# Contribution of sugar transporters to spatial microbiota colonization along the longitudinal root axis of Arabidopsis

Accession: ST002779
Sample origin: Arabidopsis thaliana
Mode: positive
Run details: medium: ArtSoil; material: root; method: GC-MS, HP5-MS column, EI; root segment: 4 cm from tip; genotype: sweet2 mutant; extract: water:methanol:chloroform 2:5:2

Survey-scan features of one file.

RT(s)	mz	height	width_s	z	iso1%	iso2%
306	121.0	3.6e3	2	-	-	-
306	166.0	9.7e3	1	1	19	-
306	138.0	9.5e3	1	-	-	-
306	94.6	8.4e3	1	-	-	-
306	137.0	8.3e3	1	-	-	-
306	208.0	6.9e3	1	1	21	11
306	139.0	2.0e3	2	-	-	-
306	122.9	1.7e3	1	-	-	-
307	99.1	6.8e3	1	-	-	-
307	141.0	4.1e3	1	-	-	-
307	157.0	4.0e3	1	-	-	-
309	98.1	6.7e3	3	-	-	-
309	159.0	1.6e3	2	-	-	-
310	82.0	1.2e3	7	-	-	-
311	221.0	1.6e3	1	-	-	-
313	117.0	8.6e3	3	-	-	-
313	173.0	3.0e3	1	1	19	-
317	204.1	4.4e3	1	1	23	15
317	189.0	2.0e3	1	-	-	-
317	145.0	1.6e3	2	-	-	-
317	197.9	2.0e3	2	-	-	-
318	198.0	1.6e3	2	-	-	-
319	220.0	2.7e3	1	-	-	-
320	124.0	3.2e3	1	-	-	-
320	123.0	9.6e3	1	-	-	-
320	216.0	8.4e3	1	1	20	8
320	146.1	8.3e3	3	-	-	-
320	156.0	7.8e3	1	-	-	-
320	125.0	7.5e3	1	-	-	-
320	137.0	6.6e3	1	1	16	-
320	96.0	5.5e3	2	-	-	-
320	120.0	5.1e3	1	-	-	-
320	181.0	2.2e3	1	1	22	-
320	121.0	1.8e3	2	-	-	-
320	122.0	1.2e3	1	-	-	-
320	177.1	9.8e3	1	1	16	8
320	231.0	4.0e3	1	1	21	-
320	102.0	3.4e3	3	-	-	-
320	170.0	1.8e3	2	-	-	-
320	228.0	1.3e3	1	-	-	-
323	160.0	7.6e3	1	1	21	9
323	140.0	2.3e3	1	-	-	-
323	125.0	1.5e3	2	-	-	-
323	207.0	8.1e3	2	1	23	17
323	265.0	8.0e3	2	1	23	19
323	249.0	5.2e3	1	1	22	-
323	159.1	5.0e3	6	-	-	-
323	189.0	4.2e3	1	-	-	-
323	176.9	2.6e3	1	-	-	-
323	206.0	2.0e3	1	-	-	-
323	250.9	1.8e3	2	-	-	-
323	205.0	7.8e3	1	-	-	-
323	175.0	6.3e3	1	-	-	-
323	176.0	1.7e3	1	-	-	-
323	174.0	1.3e3	1	-	-	-
324	262.1	5.3e3	1	-	-	-
324	146.1	8.1e3	8	-	-	-
325	93.0	6.0e3	1	1	12	-
325	198.0	1.4e3	2	-	-	-
327	89.0	9.1e3	2	-	-	-
327	119.0	5.9e3	2	-	-	-
327	101.0	4.6e3	10	-	-	-
327	144.0	3.8e3	7	-	-	-
328	121.0	2.2e3	1	-	-	-
328	158.0	1.4e3	6	-	-	-
329	161.0	2.7e3	1	1	14	-
330	98.1	8.6e3	1	-	-	-
330	81.0	6.8e3	2	-	-	-
330	155.0	6.7e3	1	1	18	-
330	112.1	4.9e3	2	-	-	-
330	170.0	2.0e3	1	-	-	-
330	124.9	1.2e3	2	-	-	-
330	235.0	2.6e3	1	1	27	14
331	117.0	8.4e3	2	-	-	-
331	146.1	6.5e3	7	-	-	-
332	83.0	2.6e3	4	-	-	-
332	128.0	6.8e3	2	-	-	-
334	95.0	1.5e3	2	-	-	-
336	157.0	2.0e3	2	1	20	-
337	265.0	2.3e3	1	1	23	20
337	248.8	1.3e3	2	-	-	-
338	104.0	9.2e3	2	-	-	-
338	89.0	7.7e3	1	-	-	-
338	119.1	6.1e3	2	-	-	-
339	84.1	7.2e3	2	-	-	-
339	98.0	5.2e3	1	-	-	-
339	99.1	3.5e3	2	-	-	-
339	156.1	1.2e3	2	-	-	-
339	204.1	1.2e3	1	-	-	-
342	99.1	4.3e3	2	-	-	-
342	84.1	6.1e3	4	-	-	-
342	274.0	1.2e3	2	-	-	-
343	167.0	2.5e3	1	1	20	-
343	155.0	2.4e3	2	-	-	-
343	163.0	2.4e3	1	-	-	-
343	220.0	1.6e3	2	-	-	-
343	137.0	1.4e3	2	-	-	-
343	212.0	1.2e3	1	-	-	-
343	208.0	1.4e3	2	-	-	-
344	156.1	1.8e3	2	-	-	-
